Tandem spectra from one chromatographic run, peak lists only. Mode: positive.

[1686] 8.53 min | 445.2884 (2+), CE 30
73.0291 ... 10
80.0553 ... 14
87.0449 ... 14
89.0606 ... 100
90.0639 ... 5
91.5922 ... 14
102.0682 ... 13
107.0710 ... 8
124.0813 ... 7
133.0865 ... 86
134.0894 ... 6
149.1181 ... 8
155.0991 ... 7
177.1129 ... 30
199.1268 ... 8
221.1395 ... 9
283.1766 ... 5
359.0275 ... 10

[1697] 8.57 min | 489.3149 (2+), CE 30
73.0293 ... 9
73.0659 ... 3
80.0552 ... 10
87.0451 ... 14
89.0606 ... 100
90.0639 ... 7
91.5937 ... 6
102.0682 ... 11
124.0814 ... 6
131.0706 ... 5
133.0864 ... 84
134.0896 ... 4
149.1180 ... 6
155.0999 ... 8
177.1126 ... 33
221.1389 ... 9
359.8473 ... 3
520.8976 ... 3

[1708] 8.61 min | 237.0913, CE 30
78.9980 ... 8
88.9691 ... 5
90.9773 ... 5
97.0083 ... 33
106.9927 ... 51
111.0241 ... 9
111.9850 ... 14
125.0031 ... 100
130.9799 ... 10
134.9873 ... 34
149.0395 ... 6
152.9980 ... 75
156.0112 ... 6
167.0499 ... 20
174.0220 ... 8
177.0342 ... 15
179.1438 ... 7
195.0451 ... 13

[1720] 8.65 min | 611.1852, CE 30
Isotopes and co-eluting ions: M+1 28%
73.0477 ... 45
73.0690 ... 24
91.0581 ... 89
163.8800 ... 27
167.0560 ... 52
221.0839 ... 30
239.0958 ... 39
284.3097 ... 28
285.0096 ... 87
299.0624 ... 56
300.0630 ... 28
355.0709 ... 100
356.0714 ... 43

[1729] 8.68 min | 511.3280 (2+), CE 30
73.0294 ... 6
79.0219 ... 5
84.2193 ... 5
87.0449 ... 15
89.0606 ... 100
90.0637 ... 6
91.5896 ... 11
91.5955 ... 13
96.1476 ... 5
125.8859 ... 5
133.0864 ... 81
142.2780 ... 5
177.1128 ... 19
201.7315 ... 6
221.1371 ... 6
285.2984 ... 6
796.4565 ... 7

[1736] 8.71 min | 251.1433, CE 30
57.0710 ... 4
59.0502 ... 28
64.0165 ... 3
78.9979 ... 9
97.0083 ... 42
101.0606 ... 6
101.0967 ... 7
106.9928 ... 51
125.0032 ... 100
139.0549 ... 5
149.0249 ... 5
149.0385 ... 4
149.9533 ... 3
167.0515 ... 23
209.0978 ... 5
222.9618 ... 10
224.0930 ... 3
233.1929 ... 3

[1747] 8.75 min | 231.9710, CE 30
59.0502 ... 25
88.9536 ... 16
97.0083 ... 35
106.9927 ... 28
113.9645 ... 48
125.0032 ... 69
127.1127 ... 26
128.9514 ... 51
131.9300 ... 35
141.9589 ... 100
149.9411 ... 51
149.9619 ... 29
159.9688 ... 75
174.1286 ... 51
190.1021 ... 17
191.9876 ... 21
202.0163 ... 23
208.9552 ... 48

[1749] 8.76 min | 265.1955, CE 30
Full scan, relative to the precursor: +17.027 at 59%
59.0501 ... 9
59.9193 ... 5
72.0019 ... 6
78.9978 ... 12
84.9605 ... 10
87.0449 ... 9
97.0084 ... 100
127.0730 ... 77
128.0580 ... 7
139.0548 ... 28
139.0732 ... 86
140.0189 ... 7
148.8682 ... 7
149.0236 ... 8
163.0282 ... 14
173.8508 ... 8
222.9616 ... 14
225.1037 ... 13

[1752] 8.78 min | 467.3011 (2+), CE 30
73.0292 ... 12
80.0551 ... 11
87.0451 ... 13
89.0606 ... 100
90.0639 ... 5
91.5935 ... 5
102.0682 ... 15
107.0714 ... 4
124.0811 ... 7
131.0710 ... 6
133.0864 ... 78
134.0898 ... 5
146.0947 ... 4
149.1176 ... 8
155.0996 ... 10
164.1042 ... 4
177.1128 ... 28
199.1260 ... 5

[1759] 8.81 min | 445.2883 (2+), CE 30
73.0291 ... 8
80.0554 ... 12
87.0448 ... 13
89.0607 ... 100
91.5940 ... 7
102.0684 ... 17
121.0653 ... 8
124.0809 ... 9
133.0864 ... 89
134.0900 ... 8
155.1000 ... 7
165.0914 ... 5
177.1127 ... 24
199.1261 ... 6
209.1172 ... 6
221.1388 ... 8
315.1803 ... 22
316.1852 ... 8

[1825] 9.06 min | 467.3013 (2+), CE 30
73.0292 ... 9
80.0552 ... 9
87.0448 ... 13
89.0605 ... 100
91.5903 ... 4
91.5952 ... 3
102.0682 ... 14
107.0710 ... 4
124.0813 ... 9
131.0712 ... 4
133.0863 ... 75
134.0897 ... 5
149.1178 ... 5
155.0991 ... 6
177.1124 ... 23
199.1268 ... 4
221.1386 ... 4
283.1758 ... 3

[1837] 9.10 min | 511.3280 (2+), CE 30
71.8176 ... 5
73.0292 ... 11
80.0552 ... 16
81.2103 ... 5
87.0447 ... 25
87.7935 ... 6
89.0606 ... 100
91.5932 ... 10
102.0681 ... 13
130.8799 ... 6
133.0862 ... 96
144.6426 ... 6
158.6543 ... 6
167.1052 ... 7
174.2694 ... 7
177.1126 ... 27
205.3053 ... 7
663.7247 ... 7

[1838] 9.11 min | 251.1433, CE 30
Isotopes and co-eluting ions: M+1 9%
57.0706 ... 4
59.0502 ... 27
78.9978 ... 5
97.0082 ... 32
98.9848 ... 4
101.0604 ... 9
101.0966 ... 3
106.9926 ... 39
125.0030 ... 100
148.0187 ... 5
149.0389 ... 7
167.0510 ... 21
178.9708 ... 3
185.9166 ... 3
188.0026 ... 3
209.1009 ... 7
222.9618 ... 9
245.1058 ... 3

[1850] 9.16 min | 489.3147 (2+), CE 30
73.0290 ... 9
73.0652 ... 4
80.0550 ... 8
87.0449 ... 15
89.0604 ... 100
90.0638 ... 5
91.5911 ... 12
102.0681 ... 10
107.0708 ... 4
124.0809 ... 9
131.0707 ... 5
133.0862 ... 77
149.1176 ... 9
155.0991 ... 5
164.1036 ... 4
177.1124 ... 26
199.1256 ... 8
283.1737 ... 6

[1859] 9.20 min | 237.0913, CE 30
78.9978 ... 6
97.0082 ... 33
106.9926 ... 47
111.0242 ... 11
111.9849 ... 11
113.9641 ... 6
125.0030 ... 100
130.9792 ... 8
134.9872 ... 38
148.9900 ... 7
149.0239 ... 6
149.0392 ... 7
152.9977 ... 75
156.0113 ... 6
167.0498 ... 18
174.0217 ... 7
177.0340 ... 10
195.0447 ... 11

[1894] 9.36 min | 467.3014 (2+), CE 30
73.0291 ... 7
80.0554 ... 11
87.0449 ... 11
89.0605 ... 100
91.5923 ... 3
102.0680 ... 11
124.0809 ... 8
131.0713 ... 4
133.0862 ... 73
134.0900 ... 3
146.0936 ... 3
149.1174 ... 9
155.0992 ... 10
164.1048 ... 3
175.0973 ... 3
177.1124 ... 25
221.1389 ... 7
283.1759 ... 4

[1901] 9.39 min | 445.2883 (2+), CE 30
73.0289 ... 10
80.0552 ... 11
87.0447 ... 13
89.0605 ... 100
90.0636 ... 6
91.5955 ... 8
102.0681 ... 10
121.0652 ... 6
124.0814 ... 6
133.0862 ... 68
134.0898 ... 8
149.1175 ... 5
155.0991 ... 6
165.0908 ... 6
177.1122 ... 18
221.1385 ... 7
315.1799 ... 5
635.1305 ... 4

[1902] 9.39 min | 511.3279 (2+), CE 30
73.0293 ... 7
80.0551 ... 7
87.0449 ... 13
89.0605 ... 100
91.5926 ... 15
102.0680 ... 9
107.0709 ... 7
111.0732 ... 7
124.0809 ... 8
131.0705 ... 10
133.0861 ... 77
133.2239 ... 7
149.1174 ... 7
177.1121 ... 33
209.6391 ... 7
221.1373 ... 9
403.7405 ... 7
435.1697 ... 7

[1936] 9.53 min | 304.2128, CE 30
69.0707 ... 28
111.1174 ... 100
112.1207 ... 7
199.1695 ... 7

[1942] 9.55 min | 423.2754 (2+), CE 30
73.0292 ... 17
74.7711 ... 10
80.0552 ... 11
82.1370 ... 9
87.0447 ... 19
89.0604 ... 100
90.9773 ... 21
91.5932 ... 37
102.0683 ... 13
124.0816 ... 9
133.0865 ... 85
142.5317 ... 10
161.1269 ... 10
177.1127 ... 30
191.1793 ... 9
336.8777 ... 18
519.1668 ... 10
834.5449 ... 11

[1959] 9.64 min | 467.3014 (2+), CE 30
73.0291 ... 11
80.0552 ... 11
87.0447 ... 11
89.0605 ... 100
90.0635 ... 5
91.5934 ... 5
102.0681 ... 11
107.0710 ... 6
124.0811 ... 5
133.0862 ... 81
134.0897 ... 5
146.0941 ... 4
149.1174 ... 6
155.0999 ... 7
177.1123 ... 29
199.1259 ... 4
221.1395 ... 6
562.5383 ... 3

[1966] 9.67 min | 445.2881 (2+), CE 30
73.0289 ... 10
73.0654 ... 4
80.0552 ... 11
87.0446 ... 12
89.0605 ... 100
91.5902 ... 4
96.4484 ... 3
102.0679 ... 10
124.0810 ... 4
131.0705 ... 6
133.0862 ... 65
134.0898 ... 6
149.1172 ... 5
155.0989 ... 6
177.1121 ... 32
221.1390 ... 7
283.1757 ... 3
697.4172 ... 4

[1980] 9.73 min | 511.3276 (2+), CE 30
73.0290 ... 14
80.0554 ... 16
87.0444 ... 9
89.0605 ... 100
91.5904 ... 22
91.5965 ... 13
102.0682 ... 8
133.0862 ... 81
149.1180 ... 7
150.5488 ... 8
155.9917 ... 7
177.1123 ... 29
221.1380 ... 8
362.2716 ... 7
492.5442 ... 7
630.8909 ... 7
876.1212 ... 8
954.8181 ... 8

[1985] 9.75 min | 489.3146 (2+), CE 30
73.0291 ... 10
79.9810 ... 3
80.0555 ... 4
87.0449 ... 15
89.0606 ... 100
90.0636 ... 4
91.5941 ... 8
102.0680 ... 10
131.0707 ... 4
133.0863 ... 79
134.0894 ... 4
146.0940 ... 4
149.1177 ... 8
155.0992 ... 7
177.1127 ... 24
221.1387 ... 8
283.1716 ... 4
631.7662 ... 4

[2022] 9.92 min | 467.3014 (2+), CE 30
73.0291 ... 9
73.0654 ... 4
80.0553 ... 11
87.0451 ... 14
89.0605 ... 100
90.0636 ... 4
91.5918 ... 6
102.0682 ... 13
107.0708 ... 4
124.0811 ... 14
131.0706 ... 5
133.0863 ... 85
134.0897 ... 5
146.0943 ... 7
149.1178 ... 6
155.0997 ... 8
177.1121 ... 28
221.1389 ... 8

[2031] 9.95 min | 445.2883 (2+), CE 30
73.0290 ... 9
80.0552 ... 12
87.0449 ... 15
89.0604 ... 100
90.0637 ... 5
91.0581 ... 5
91.5913 ... 12
102.0685 ... 11
107.0713 ... 5
124.0811 ... 8
133.0863 ... 75
149.1172 ... 7
155.0992 ... 13
177.1123 ... 28
221.1380 ... 6
359.0309 ... 5
485.3071 ... 4
643.2869 ... 4

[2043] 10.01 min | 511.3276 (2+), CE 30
73.0290 ... 9
87.0447 ... 19
89.0605 ... 100
90.0636 ... 7
91.5929 ... 25
100.3120 ... 6
102.0685 ... 11
114.6244 ... 4
118.6008 ... 5
124.0809 ... 10
131.3371 ... 5
133.0863 ... 84
134.0905 ... 7
177.1122 ... 29
203.4844 ... 6
221.1391 ... 8
766.1099 ... 7
785.7751 ... 6

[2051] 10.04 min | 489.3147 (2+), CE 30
73.0291 ... 8
73.0654 ... 4
80.0552 ... 8
87.0448 ... 15
89.0605 ... 100
90.0637 ... 4
91.5918 ... 9
102.0680 ... 13
124.0809 ... 8
133.0863 ... 75
134.0898 ... 5
146.0934 ... 5
149.1175 ... 5
155.0990 ... 4
175.0969 ... 4
177.1121 ... 25
221.1388 ... 5
283.1765 ... 4

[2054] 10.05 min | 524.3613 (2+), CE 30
76.6798 ... 12
78.8500 ... 11
85.1019 ... 29
87.0446 ... 26
89.0607 ... 100
91.5896 ... 16
91.5945 ... 18
121.0650 ... 43
133.0867 ... 80
154.3370 ... 12
159.9879 ... 13
177.1123 ... 24
180.6461 ... 15
185.5387 ... 16
221.1395 ... 15
247.2532 ... 13
291.2339 ... 24
397.7993 ... 13

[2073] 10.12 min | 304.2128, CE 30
69.0706 ... 30
111.1174 ... 100
112.1207 ... 8
199.1696 ... 7

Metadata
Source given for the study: Reticulitermes speratus
Mass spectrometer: Q Exactive
Run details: isolate: PKMC_MT548; tissue: Primary king midgut content; organism: Reticulitermes speratus; sex: male
